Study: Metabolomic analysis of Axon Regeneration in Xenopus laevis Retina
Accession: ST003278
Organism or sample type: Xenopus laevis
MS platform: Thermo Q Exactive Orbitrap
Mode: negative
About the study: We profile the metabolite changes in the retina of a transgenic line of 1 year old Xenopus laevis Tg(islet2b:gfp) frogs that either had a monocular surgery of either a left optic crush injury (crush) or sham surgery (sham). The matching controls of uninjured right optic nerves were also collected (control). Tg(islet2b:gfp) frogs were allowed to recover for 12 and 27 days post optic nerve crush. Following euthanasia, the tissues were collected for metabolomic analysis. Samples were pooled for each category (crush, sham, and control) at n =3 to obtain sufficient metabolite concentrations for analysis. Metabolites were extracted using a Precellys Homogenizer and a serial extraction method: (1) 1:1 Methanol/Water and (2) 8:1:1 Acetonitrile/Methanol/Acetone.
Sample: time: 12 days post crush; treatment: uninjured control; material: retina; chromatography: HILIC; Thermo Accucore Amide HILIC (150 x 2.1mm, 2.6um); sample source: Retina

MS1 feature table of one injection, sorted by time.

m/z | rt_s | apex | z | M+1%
159.8679 | 55 | 9.0e3 | - | -
170.8717 | 55 | 5.5e3 | - | -
318.7982 | 55 | 4.5e3 | - | -
208.7861 | 55 | 3.1e3 | - | -
159.8685 | 57 | 1.0e4 | - | -
245.9472 | 57 | 4.1e3 | - | -
180.8990 | 58 | 5.8e4 | - | -
82.9706 | 58 | 5.1e4 | - | -
92.0058 | 58 | 4.6e4 | - | -
187.0413 | 58 | 3.8e4 | - | -
265.1480 | 58 | 3.4e4 | 1 | 16
128.9585 | 58 | 3.1e4 | - | -
187.8607 | 58 | 3.0e4 | - | -
196.8108 | 58 | 2.4e4 | - | -
211.0178 | 58 | 1.8e4 | - | -
231.9314 | 58 | 1.8e4 | - | -
93.0067 | 58 | 1.6e4 | - | -
311.1689 | 58 | 1.6e4 | 1 | 27
174.8642 | 58 | 1.5e4 | - | -
136.9088 | 58 | 1.2e4 | - | -
186.0014 | 58 | 1.1e4 | - | -
235.9259 | 58 | 1.1e4 | - | -
326.8301 | 58 | 1.0e4 | 1 | 21
179.9021 | 58 | 1.0e4 | - | -
186.0449 | 58 | 9.8e3 | - | -
192.9283 | 58 | 9.2e3 | - | -
188.9325 | 58 | 9.0e3 | - | -
168.8747 | 58 | 8.5e3 | - | -
297.1531 | 58 | 8.1e3 | - | -
171.8703 | 58 | 7.5e3 | - | -
335.8621 | 58 | 7.2e3 | - | -
325.8332 | 58 | 7.1e3 | - | -
488.0748 | 58 | 6.7e3 | - | -
183.8477 | 58 | 5.9e3 | - | -
316.8011 | 58 | 5.5e3 | - | -
181.8992 | 58 | 4.7e3 | - | -
137.0082 | 59 | 5.0e4 | - | -
126.8799 | 59 | 3.9e4 | - | -
198.8078 | 59 | 3.3e4 | - | -
325.1845 | 59 | 3.2e4 | 1 | 18
146.9377 | 59 | 3.2e4 | - | -
316.9480 | 59 | 1.8e4 | - | -
336.8591 | 59 | 1.7e4 | - | -
339.2000 | 59 | 1.2e4 | - | -
126.9040 | 59 | 9.6e3 | - | -
215.8681 | 59 | 8.9e3 | - | -
156.9956 | 59 | 8.4e3 | - | -
159.8443 | 59 | 7.4e3 | - | -
264.9346 | 59 | 7.4e3 | - | -
373.2387 | 59 | 7.1e3 | - | -
257.9190 | 59 | 6.5e3 | - | -
182.9962 | 59 | 5.8e3 | - | -
157.8622 | 59 | 5.8e3 | - | -
146.9650 | 59 | 5.7e3 | - | -
124.0063 | 59 | 5.0e3 | - | -
178.9036 | 59 | 4.2e3 | - | -
122.9746 | 59 | 4.2e3 | - | -
293.1795 | 59 | 4.1e3 | - | -
119.9459 | 59 | 3.9e3 | - | -
329.2701 | 59 | 3.9e3 | - | -
306.9193 | 59 | 3.5e3 | - | -
249.9421 | 59 | 3.4e3 | - | -
315.8043 | 59 | 3.2e3 | - | -
112.9819 | 60 | 6.0e3 | - | -
164.0039 | 62 | 2.0e4 | - | -
107.9927 | 62 | 1.7e4 | - | -
84.9499 | 62 | 4.2e3 | - | -
327.2544 | 62 | 4.1e3 | - | -
137.0081 | 63 | 3.3e4 | - | -
189.9310 | 63 | 2.7e4 | - | -
187.0413 | 63 | 2.4e4 | - | -
190.9998 | 63 | 1.8e4 | 1 | 6
336.8590 | 63 | 1.5e4 | - | -
102.9556 | 63 | 1.4e4 | - | -
235.9259 | 63 | 1.3e4 | - | -
169.8732 | 63 | 1.0e4 | - | -
208.9853 | 63 | 9.1e3 | - | -
192.9283 | 63 | 9.1e3 | - | -
196.9465 | 63 | 8.5e3 | - | -
326.8300 | 63 | 8.2e3 | - | -
171.8703 | 63 | 8.1e3 | - | -
188.9325 | 63 | 7.5e3 | - | -
316.8011 | 63 | 5.5e3 | - | -
217.8652 | 63 | 4.9e3 | - | -
104.9527 | 63 | 4.5e3 | - | -
219.0143 | 63 | 4.5e3 | - | -
98.9056 | 63 | 3.6e3 | - | -
186.0013 | 65 | 1.6e4 | - | -
82.9528 | 65 | 1.1e4 | - | -
114.9887 | 65 | 6.0e3 | - | -
197.8121 | 67 | 8.7e3 | - | -
110.9745 | 67 | 5.8e3 | - | -
160.8452 | 67 | 4.1e3 | - | -
789.4767 | 67 | 3.2e3 | - | -
68.9944 | 68 | 2.9e4 | - | -
189.9309 | 68 | 2.7e4 | - | -
186.0013 | 68 | 2.2e4 | - | -
135.9699 | 68 | 2.1e4 | - | -
128.8770 | 68 | 2.0e4 | - | -
226.8012 | 68 | 1.7e4 | - | -
226.9781 | 68 | 1.3e4 | - | -
179.9021 | 68 | 1.2e4 | - | -
197.8024 | 68 | 9.9e3 | - | -
159.8685 | 68 | 8.2e3 | - | -
159.8443 | 68 | 7.1e3 | - | -
342.1195 | 68 | 6.9e3 | - | -
490.0718 | 68 | 5.4e3 | - | -
170.8324 | 68 | 5.0e3 | - | -
204.7910 | 68 | 4.4e3 | - | -
334.0879 | 68 | 3.4e3 | - | -
210.9824 | 68 | 3.2e3 | - | -
198.8078 | 69 | 4.4e4 | 1 | 8
224.8031 | 69 | 4.0e4 | - | -
248.9604 | 69 | 3.7e4 | - | -
209.8333 | 69 | 3.5e4 | - | -
128.9585 | 69 | 3.3e4 | - | -
146.9376 | 69 | 2.9e4 | - | -
157.8714 | 69 | 2.8e4 | - | -
173.0906 | 69 | 2.8e4 | - | -
190.9998 | 69 | 2.6e4 | - | -
255.8220 | 69 | 2.3e4 | - | -
129.9747 | 69 | 2.2e4 | - | -
257.8192 | 69 | 2.1e4 | - | -
316.9479 | 69 | 2.0e4 | - | -
258.9159 | 69 | 1.9e4 | - | -
157.8702 | 69 | 1.7e4 | - | -
182.8960 | 69 | 1.7e4 | - | -
183.8477 | 69 | 1.1e4 | - | -
214.8793 | 69 | 1.0e4 | - | -
332.0908 | 69 | 9.1e3 | - | -
248.8870 | 69 | 8.8e3 | - | -
203.8439 | 69 | 8.0e3 | - | -
185.8649 | 69 | 7.3e3 | - | -
185.8447 | 69 | 7.1e3 | - | -
161.8490 | 69 | 7.1e3 | - | -
163.8460 | 69 | 6.9e3 | - | -
257.9190 | 69 | 6.3e3 | - | -
228.7984 | 69 | 6.2e3 | - | -
138.9058 | 69 | 5.4e3 | - | -
197.8010 | 69 | 5.4e3 | - | -
157.8621 | 69 | 5.1e3 | - | -
177.8440 | 69 | 5.0e3 | - | -
132.8694 | 69 | 4.7e3 | - | -
125.8718 | 69 | 4.2e3 | - | -
211.8303 | 69 | 4.1e3 | - | -
141.8670 | 69 | 4.1e3 | - | -
130.8740 | 69 | 4.0e3 | - | -
179.8411 | 69 | 3.3e3 | - | -
195.8153 | 70 | 5.2e3 | - | -
789.4901 | 70 | 3.3e3 | - | -
212.8835 | 71 | 4.6e3 | - | -
190.9278 | 73 | 5.1e4 | - | -
160.8426 | 73 | 4.7e4 | - | -
82.9706 | 73 | 3.7e4 | - | -
180.8989 | 73 | 2.4e4 | - | -
84.9499 | 73 | 4.2e3 | - | -
197.8891 | 75 | 6.3e3 | - | -
188.8606 | 75 | 5.5e3 | - | -
190.9278 | 77 | 5.0e4 | - | -
196.8108 | 77 | 5.0e4 | - | -
129.9747 | 77 | 3.7e4 | - | -
186.8969 | 77 | 2.9e4 | - | -
255.8220 | 77 | 2.3e4 | - | -
178.8796 | 77 | 2.0e4 | - | -
197.8026 | 77 | 1.8e4 | - | -
190.8579 | 77 | 1.7e4 | - | -
159.8684 | 77 | 1.2e4 | - | -
102.9556 | 77 | 1.2e4 | - | -
236.0045 | 77 | 9.0e3 | - | -
110.9746 | 77 | 8.2e3 | - | -
189.8643 | 77 | 6.5e3 | - | -
199.8092 | 77 | 6.4e3 | - | -
197.8026 | 78 | 1.3e4 | - | -
199.7992 | 78 | 3.8e3 | - | -
137.0081 | 80 | 1.9e4 | - | -
168.9884 | 81 | 4.7e3 | - | -
118.0134 | 82 | 3.2e3 | - | -
190.9278 | 83 | 5.9e4 | - | -
82.9706 | 83 | 3.8e4 | - | -
213.9161 | 83 | 3.4e4 | - | -
93.0066 | 83 | 3.2e4 | - | -
178.8796 | 83 | 2.7e4 | - | -
188.8940 | 83 | 2.3e4 | - | -
159.8685 | 83 | 2.2e4 | - | -
91.0039 | 83 | 2.0e4 | - | -
206.9212 | 83 | 1.1e4 | - | -
214.8918 | 83 | 9.8e3 | - | -
292.8964 | 83 | 8.8e3 | - | -
103.9187 | 83 | 8.5e3 | - | -
237.8861 | 83 | 8.3e3 | - | -
196.9464 | 83 | 8.1e3 | - | -
384.9357 | 83 | 7.7e3 | - | -
225.8268 | 83 | 5.1e3 | - | -
275.9060 | 83 | 5.0e3 | - | -
161.8748 | 85 | 1.9e4 | - | -
146.9376 | 85 | 1.6e4 | - | -
214.8850 | 85 | 1.3e4 | - | -
241.8937 | 85 | 1.2e4 | - | -
269.9066 | 85 | 5.9e3 | - | -
157.8621 | 85 | 5.7e3 | - | -
